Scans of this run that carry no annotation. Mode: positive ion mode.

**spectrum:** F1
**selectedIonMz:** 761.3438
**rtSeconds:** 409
mz|Height
184.0733|100
185.0758|37
759.1605|15
125.0000|9

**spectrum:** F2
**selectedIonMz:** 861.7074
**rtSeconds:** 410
mz|Height
184.0733|100
760.5848|98
185.0766|11
761.5861|11
762.5917|4

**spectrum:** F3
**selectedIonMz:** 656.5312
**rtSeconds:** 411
mz|Height
656.5271|100
337.2743|77
639.5051|30
621.4892|16
359.2567|12
591.3842|9
309.0434|8
311.2576|7
591.3627|7
285.2256|7
267.2090|6
201.1629|4
621.4248|4
639.4349|4

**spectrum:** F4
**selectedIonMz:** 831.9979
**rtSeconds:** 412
mz|Height
811.6113|100
810.6019|87
184.0744|54
812.6098|46
649.5125|14
773.4948|13
773.5825|9
786.5915|8
773.5264|6
744.5903|5
786.6262|5

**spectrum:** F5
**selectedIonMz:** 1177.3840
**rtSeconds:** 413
mz|Height
760.5867|100
834.5989|60
1177.3695|52
761.5879|28
782.5625|24
786.6049|24
808.5865|22
783.5727|20
832.5883|15
184.0736|13
810.6034|12
835.6033|10
833.5902|8
784.5779|7
809.5863|5
723.4970|4
811.6121|4

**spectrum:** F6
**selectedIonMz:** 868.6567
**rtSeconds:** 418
mz|Height
810.6016|100
868.6559|18
184.0734|11

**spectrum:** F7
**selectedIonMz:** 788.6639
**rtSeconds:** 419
mz|Height
184.0743|100
185.0770|56
186.0791|31
786.0928|14
125.0011|8

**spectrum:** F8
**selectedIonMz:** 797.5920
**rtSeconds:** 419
mz|Height
786.6017|100
184.0739|27
787.6055|25
749.5095|18
625.5187|11

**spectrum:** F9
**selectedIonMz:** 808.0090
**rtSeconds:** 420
mz|Height
787.6059|100
786.6039|86
184.0741|63
749.5144|51
788.6129|45
625.5194|33
603.5368|10
185.0777|6

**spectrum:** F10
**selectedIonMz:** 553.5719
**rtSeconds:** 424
mz|Height
535.5278|100
265.2726|58
264.2690|53
517.5183|15
283.2834|9
282.2798|7
253.2729|6
252.2692|6
505.5162|5

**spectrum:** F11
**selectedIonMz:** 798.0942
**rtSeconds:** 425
mz|Height
786.6000|100
787.6001|96
184.0738|87
798.0923|23
749.5031|16
750.5085|15
788.6096|11
625.5168|11
626.5159|7
185.0763|5
502.3256|5

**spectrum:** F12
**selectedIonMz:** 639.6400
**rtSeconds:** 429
mz|Height
639.6413|100
88.1136|44
534.5267|27
552.5325|9
264.2709|7
516.5104|4
504.5179|3

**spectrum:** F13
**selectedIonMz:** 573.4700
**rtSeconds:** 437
mz|Height
573.4679|100
59.0628|23
513.4722|9
500.4369|6
434.4207|5
412.3509|5
384.3176|5
500.4470|4
513.4481|3
434.3883|3

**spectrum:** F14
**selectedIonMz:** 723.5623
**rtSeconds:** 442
mz|Height
582.5461|100
723.5657|77
580.5417|24
581.5428|19

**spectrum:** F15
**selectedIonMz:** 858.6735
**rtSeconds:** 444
mz|Height
800.6173|100
858.6634|20
184.0738|11

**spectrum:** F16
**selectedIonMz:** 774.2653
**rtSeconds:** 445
mz|Height
184.0741|100
763.6070|89
762.5973|89
774.2559|45
371.1017|19
726.5061|14
580.5413|13
725.5184|12
601.5272|9
355.0722|9
185.0793|8
601.5005|7
764.6183|7
602.5189|7
341.0223|6
492.3416|6
445.1278|6
281.0489|6
267.0025|6
580.9614|5
445.1092|5
429.0942|5

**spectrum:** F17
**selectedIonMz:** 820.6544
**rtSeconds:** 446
mz|Height
762.6027|100
184.0737|21
679.5648|6

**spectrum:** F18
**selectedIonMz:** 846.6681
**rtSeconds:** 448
mz|Height
788.6171|100
846.6658|22
184.0736|12

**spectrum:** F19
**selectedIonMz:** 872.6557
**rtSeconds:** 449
mz|Height
872.6564|100
814.6341|45
789.6215|23
184.0745|17
788.6187|5
785.6521|3
813.6213|3
689.5499|2
185.0765|2

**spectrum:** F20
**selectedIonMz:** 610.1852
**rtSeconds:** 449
mz|Height
610.1851|100
355.0714|66
281.0525|14
267.0002|14
221.0852|13
400.9860|9
415.0384|5
577.1289|3
147.0664|3
489.0581|3
326.9675|3

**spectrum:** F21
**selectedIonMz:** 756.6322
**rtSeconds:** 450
mz|Height
615.5718|100
483.3681|62
721.5992|34
551.5032|28
184.0727|21
227.1278|11
455.3413|4

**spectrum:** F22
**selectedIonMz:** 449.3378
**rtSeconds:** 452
mz|Height
449.3337|100
59.0636|81

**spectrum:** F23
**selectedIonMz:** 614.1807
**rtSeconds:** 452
mz|Height
614.1825|100
357.0685|23
359.0681|18
358.0682|10
356.0720|6
283.0500|5
269.0000|5
355.0724|4
223.0826|4
404.9828|3
221.0855|3
222.0860|2
581.1210|2
402.9857|2
267.0028|2
284.0516|2
419.0320|2
281.0518|2
270.9938|2
403.9868|2
268.0001|2
282.0534|2

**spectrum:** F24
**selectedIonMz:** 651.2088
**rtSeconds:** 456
mz|Height
651.2099|100
59.0634|44
531.4409|13
634.6317|13
634.6068|11
633.6122|11
261.1159|9
563.4875|5
261.1068|5
413.2742|3
88.1120|2

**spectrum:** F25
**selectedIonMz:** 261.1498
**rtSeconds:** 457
mz|Height
98.9765|100
140.0026|39
99.9809|27
141.0393|18
160.0341|16
201.0800|14
159.0325|14
201.0635|12
160.0192|10
158.9982|10
201.0985|9
141.0067|9
159.9940|7
219.1083|5
158.0087|4

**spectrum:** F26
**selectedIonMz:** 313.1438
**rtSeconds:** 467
mz|Height
149.0228|100
91.0546|91
313.1402|53
205.0818|18
205.0925|10
121.0272|7
65.0398|5

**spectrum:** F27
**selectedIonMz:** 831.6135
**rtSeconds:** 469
mz|Height
831.6070|100
771.5435|11
184.0728|10
773.6308|9
385.2783|4
788.5552|4
386.2766|3
447.3389|3
773.6592|3
744.6038|3
772.5153|3
772.4858|2
648.4999|2
591.5777|2
829.0474|2
185.0791|1
446.3453|1
690.6023|1
828.9092|1
825.6290|1
776.5702|1
773.5642|1

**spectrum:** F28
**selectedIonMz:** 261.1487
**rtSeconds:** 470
mz|Height
98.9760|100
159.0341|27
141.0052|22
99.9773|20
140.0052|19
160.0348|14
159.0028|14
159.0548|14
141.0375|13
201.0620|8
201.0954|6

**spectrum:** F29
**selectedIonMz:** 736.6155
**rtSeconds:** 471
mz|Height
463.3388|100
439.3409|70
369.3520|69
575.4996|61
185.0820|22
431.2899|20
184.0740|17
719.5765|17
593.5898|15
575.5339|15
683.5431|12
577.5225|11
465.3553|10
463.3608|10
719.7090|9
315.1948|8
179.0040|6

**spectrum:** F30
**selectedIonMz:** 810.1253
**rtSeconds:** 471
mz|Height
750.5754|100
626.5863|67
792.6743|66
751.5819|60
630.6198|33
627.5928|23
184.0724|21
264.2669|15
751.5199|11
627.5677|8
627.5247|7
612.6010|5

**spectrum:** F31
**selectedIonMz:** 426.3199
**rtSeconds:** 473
mz|Height
426.3204|100
264.2729|19
417.3171|11
162.9473|11
314.1846|7
370.2571|6
417.3076|4
118.9270|4
88.1164|3
222.0265|2
100.1112|2
162.9559|2
102.1322|2
100.1224|2
55.0629|2
77.0417|1

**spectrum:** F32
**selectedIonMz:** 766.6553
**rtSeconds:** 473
mz|Height
264.2689|100
184.0742|45
586.5854|45
581.5388|31
604.6572|23
588.5925|17
707.5068|16
102.1292|15
764.1621|13
574.5950|13
707.4824|13
282.2841|12
625.5032|12
577.5368|11
749.6183|10
252.2637|9
88.1125|9
236.2333|7
186.0742|6
103.1309|6
583.4688|6
579.5241|6

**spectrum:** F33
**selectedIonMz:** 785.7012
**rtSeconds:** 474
mz|Height
767.6566|100
184.0732|72
605.6082|37
644.5949|23
264.2704|14
726.5118|13
602.5210|10
587.5966|10
642.5946|7
265.2734|7
604.6154|6
643.5919|5
623.6174|5
185.0786|4
580.5334|4

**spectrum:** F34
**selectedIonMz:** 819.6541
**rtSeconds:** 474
mz|Height
760.6191|100
761.5889|51
636.6260|40
184.0736|40
429.2370|13
630.6227|10
606.6085|10
604.6000|10
790.0972|9
817.0688|7
790.1358|6
790.6049|6
612.6039|6
586.5930|6
185.0776|4

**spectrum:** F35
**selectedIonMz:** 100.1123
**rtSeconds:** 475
mz|Height
55.0574|100
83.0876|89
100.1146|88
53.0414|5
58.0715|5

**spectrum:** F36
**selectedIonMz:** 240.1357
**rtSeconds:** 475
mz|Height
240.1348|100
127.0873|50
85.0416|25
195.1238|21
198.1242|11
223.1181|11
149.0233|10
198.0958|5
177.0528|4
153.0971|4
73.0316|4
138.0666|3
111.0237|3
105.0317|3
157.0597|3
84.0788|3

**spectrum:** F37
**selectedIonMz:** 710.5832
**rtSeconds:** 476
mz|Height
710.5876|100
577.5227|63
437.3262|28
411.3139|17

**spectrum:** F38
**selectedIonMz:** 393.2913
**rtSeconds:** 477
mz|Height
149.0243|100
150.0266|94
151.0275|76
393.2918|70
281.1674|15
263.1562|14
168.0416|13
113.1387|10
167.0283|8
169.0382|8
376.2658|7
280.1572|6
310.1613|6
121.0286|6
169.0511|5
57.0711|4

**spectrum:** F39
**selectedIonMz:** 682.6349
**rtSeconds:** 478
mz|Height
682.6304|100
88.1137|75
665.4626|20
609.3911|6
88.0775|5
553.3332|3

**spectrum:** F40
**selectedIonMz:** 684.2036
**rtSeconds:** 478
mz|Height
684.2031|100
429.0896|32
341.0186|23
355.0704|14
221.0849|5
281.0521|4
207.0327|3
266.9995|3
400.9856|3
147.0658|2
295.1043|1

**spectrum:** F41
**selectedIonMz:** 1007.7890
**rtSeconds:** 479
mz|Height
617.5132|100
413.2683|67
1007.7893|49

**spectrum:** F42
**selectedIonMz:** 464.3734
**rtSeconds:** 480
mz|Height
464.3748|100
74.0980|39
413.8114|15
343.0197|13
431.0788|13
429.0905|13
447.1087|10
88.1184|4
88.1124|3
84.0843|3
207.0349|2

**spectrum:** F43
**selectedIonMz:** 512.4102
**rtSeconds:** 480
mz|Height
512.4161|100
327.2017|29
133.0840|15
89.0647|5
88.1184|3

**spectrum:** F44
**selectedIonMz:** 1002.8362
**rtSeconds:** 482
mz|Height
391.2878|100
577.5200|84
612.5617|57
149.0231|16
313.2714|13
279.1618|10
967.7007|7
261.1524|6
167.0412|4

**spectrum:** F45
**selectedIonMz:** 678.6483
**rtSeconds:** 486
mz|Height
678.6505|100
660.6296|9
643.6414|9
580.5501|8
59.0634|7
661.6518|7
580.5251|6
660.4091|6
602.6137|4
381.2985|3
88.1165|3
369.3515|2
643.5236|2
643.6131|2
280.2638|2
661.4396|2
100.1181|1

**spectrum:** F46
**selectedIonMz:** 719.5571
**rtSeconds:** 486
mz|Height
602.5898|100
369.3640|40
369.3431|34
184.0764|26
659.4802|22
584.5653|21
620.6019|16
321.2026|16
351.2146|12
329.1584|12
701.5940|12
659.5099|11
604.5312|11
185.0826|9
351.2326|8
59.0639|8
262.2416|7
717.3061|6
604.5677|5

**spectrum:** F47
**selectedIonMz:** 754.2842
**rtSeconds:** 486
mz|Height
754.2842|100
88.1125|63
696.5747|40
369.3434|24
579.5242|12
413.2600|10
579.5417|8
481.3466|7

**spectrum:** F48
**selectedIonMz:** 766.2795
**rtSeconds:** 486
mz|Height
766.2816|100
707.5189|25
707.5546|12
493.3792|12
468.3799|12
387.2998|11
100.1146|9
492.3803|9
577.5225|8
579.5255|6
581.5448|4
467.3182|3
467.3358|3
88.1211|2
581.5227|2
577.5049|2
102.1272|2
386.2797|2
83.0894|1

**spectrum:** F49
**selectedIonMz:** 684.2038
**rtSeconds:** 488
mz|Height
684.2037|100
429.0894|29
341.0177|23
355.0708|11
221.0854|5
281.0518|4
207.0325|3
266.9996|3
400.9865|3
147.0654|2
295.1043|1

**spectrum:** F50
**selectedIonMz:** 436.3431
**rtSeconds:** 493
mz|Height
436.3380|100
149.0224|83
391.2845|80
167.0340|21
353.2097|18
279.1599|17
271.9754|7
261.1507|7
102.1313|5
84.0816|4

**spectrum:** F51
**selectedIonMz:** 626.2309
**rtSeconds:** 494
mz|Height
550.6279|100
221.0789|64
609.5734|51
591.5691|39
295.1104|30
371.1108|27
591.5388|22
609.2267|17
223.0873|15
208.0300|13
297.1122|12
296.1155|12
222.0727|10
222.0890|7

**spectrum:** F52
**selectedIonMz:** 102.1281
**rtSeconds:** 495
mz|Height
102.1297|100
60.0480|49
60.0848|38
58.0686|5
74.0987|3

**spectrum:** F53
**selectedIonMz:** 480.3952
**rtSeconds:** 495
mz|Height
88.1130|100
480.3967|94
89.1161|33
420.3238|26
463.4712|10
411.3126|6
372.9742|6
420.8246|5

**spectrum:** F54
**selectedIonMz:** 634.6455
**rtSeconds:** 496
mz|Height
616.6054|100
262.2549|18
598.5865|17
250.2542|17
617.6251|13
369.3532|13
100.1147|10
264.2703|7
88.1142|5

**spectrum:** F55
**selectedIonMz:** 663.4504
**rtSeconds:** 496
mz|Height
663.4549|100
607.3859|39
495.2624|35
551.3306|28
439.2006|10
576.4147|4
327.0767|2

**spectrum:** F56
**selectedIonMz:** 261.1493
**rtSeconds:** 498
mz|Height
98.9760|100
159.0336|43
201.0633|32
141.0074|26
141.0400|25
140.0011|25
99.9802|23
160.0374|17
159.9999|13
161.0583|11
202.0891|10
242.9644|7
158.9997|6
159.0215|6

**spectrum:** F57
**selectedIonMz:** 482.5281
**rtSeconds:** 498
mz|Height
482.5321|100
465.3853|88
465.5103|57
422.3358|30
283.1772|28
283.1886|21
395.2789|20
88.1143|13
283.1621|12
89.1157|12
133.0838|11
465.4824|11
89.0591|10
465.3469|5
297.1633|4
227.1984|4

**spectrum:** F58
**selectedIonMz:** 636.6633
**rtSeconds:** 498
mz|Height
636.6543|100
88.1139|33
619.6337|32
102.1293|30
618.6108|19
619.5902|13
619.6030|11
262.2506|9
601.6082|8
618.5790|6
618.6378|6
601.6353|6
100.1110|5
518.4351|3
59.0623|3
263.2543|2
576.5403|2

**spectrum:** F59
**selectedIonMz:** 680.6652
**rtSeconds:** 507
mz|Height
680.6680|100
663.4539|37
59.0630|12
607.3924|11
551.3300|8
495.2663|7
604.6053|4
439.1997|2
622.6124|2
662.6502|2

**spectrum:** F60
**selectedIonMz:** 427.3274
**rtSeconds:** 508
mz|Height
427.3250|100
418.3197|33
162.9459|25
264.2682|16
185.1200|11
184.0784|9
371.2639|9
222.0231|9
121.0991|5
162.9633|4
86.1018|3
139.1096|3
118.9190|3

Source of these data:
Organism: Mus musculus
Sample: enos background: +/+; material: plasma; health: control; genotype: db/m
Project: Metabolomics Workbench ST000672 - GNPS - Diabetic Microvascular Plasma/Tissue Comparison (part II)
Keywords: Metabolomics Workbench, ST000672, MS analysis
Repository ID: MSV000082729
